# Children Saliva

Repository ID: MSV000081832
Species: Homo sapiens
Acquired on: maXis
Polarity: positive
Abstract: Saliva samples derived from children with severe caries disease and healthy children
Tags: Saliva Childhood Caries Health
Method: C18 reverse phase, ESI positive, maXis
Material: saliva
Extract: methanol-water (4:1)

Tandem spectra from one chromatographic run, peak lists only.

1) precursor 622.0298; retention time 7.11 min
117.0909  4.7
125.9907  4.7
184.0753  11.8
219.2106  5.2
225.9672  4.7
229.9216  7.1
233.1722  5.0
241.1358  4.8
262.2472  5.6
312.9379  6.8
339.2174  5.5
403.1223  4.7
413.9745  5.5
455.9915  6.2
477.9948  6.7
540.0118  6.3
604.4126  5.3
622.0328  100.0

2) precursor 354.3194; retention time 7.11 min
114.0811  16.4
117.0719  21.9
184.9490  22.6
195.1422  21.7
219.2157  15.3
223.2055  27.9
227.1333  15.3
235.0448  16.4
251.2184  25.8
295.1998  15.1
313.2871  19.9
320.0239  23.3
331.3023  100.0
332.3016  19.6
333.2963  20.1
338.3390  58.4
349.3170  15.1
354.3241  66.5

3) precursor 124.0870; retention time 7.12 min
96.9520  12.3
124.0864  100.0

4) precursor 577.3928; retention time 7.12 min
184.0876  36.7
224.9930  80.2
239.0027  77.0
243.9994  40.7
254.9648  45.2
255.0066  54.4
255.9966  53.2
259.0079  39.9
270.9858  46.8
325.0780  50.8
326.0800  42.3
327.0969  36.7
339.0978  100.0
455.3219  41.1
509.3184  35.9
575.3167  37.9
575.3522  81.8
577.3848  81.8

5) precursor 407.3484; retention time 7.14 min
95.0823  15.7
102.9845  12.6
118.9979  12.8
151.1543  13.9
177.1074  16.9
184.0419  11.0
184.0731  100.0
204.0851  20.9
249.8618  11.3
264.2671  50.9
265.2674  23.7
276.1088  20.3
281.1821  11.3
287.1483  13.8
351.3111  11.3
388.3142  11.2
390.2097  11.8
405.2288  12.5

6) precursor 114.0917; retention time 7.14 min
113.0751  6.7
113.9642  13.1
114.0682  5.8
114.0914  100.0

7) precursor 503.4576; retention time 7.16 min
123.1169  13.7
177.1174  1.4
226.0983  1.6
240.0063  1.5
336.3309  1.5
364.3259  15.6
365.3262  3.1
367.3342  1.5
402.3703  1.5
402.7463  2.0
430.2021  1.8
430.3676  35.6
431.3709  11.1
432.3828  3.3
465.1184  1.8
501.2751  3.0
501.3783  6.8
503.4568  100.0

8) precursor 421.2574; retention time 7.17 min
127.1118  38.9
184.0716  62.6
194.0767  32.4
197.0181  27.5
269.1622  28.3
271.0054  28.3
271.0326  34.4
272.1472  36.2
278.2883  28.7
324.1709  27.2
329.1909  27.5
333.1056  33.2
347.2598  28.3
356.1929  29.1
365.1971  29.8
379.1918  34.4
394.1393  29.1
421.2606  100.0

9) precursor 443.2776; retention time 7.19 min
128.1503  10.5
169.0311  9.5
184.0721  23.7
203.0374  9.7
216.9377  8.0
239.0981  11.2
259.0919  10.5
282.2789  11.4
283.0987  7.2
296.0327  8.0
304.2565  7.5
314.0432  10.7
332.2118  8.0
419.3036  7.1
433.7937  9.0
441.2621  7.1
441.3392  7.4
443.2827  100.0

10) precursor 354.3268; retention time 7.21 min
83.0858  23.3
99.0608  24.2
125.1341  15.1
139.1059  16.0
168.1385  20.3
181.1899  17.8
187.0133  14.9
198.1974  20.1
212.1982  44.0
252.0111  15.6
252.2379  15.1
294.1647  14.5
319.2950  32.5
331.3021  100.0
335.1665  14.9
336.3241  44.3
352.4203  15.4
354.3309  91.2

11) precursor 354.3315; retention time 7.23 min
95.0883  30.9
99.0676  17.8
107.0837  18.6
121.0700  14.9
123.1192  17.6
129.0690  17.8
181.1606  14.1
193.1589  14.9
213.2021  14.9
253.1886  15.1
265.1962  19.8
273.2258  17.2
313.2954  22.9
319.2999  38.2
320.3036  18.2
331.3084  100.0
336.3259  37.0
337.3066  36.0

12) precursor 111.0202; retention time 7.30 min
87.0064  71.8
111.0215  100.0
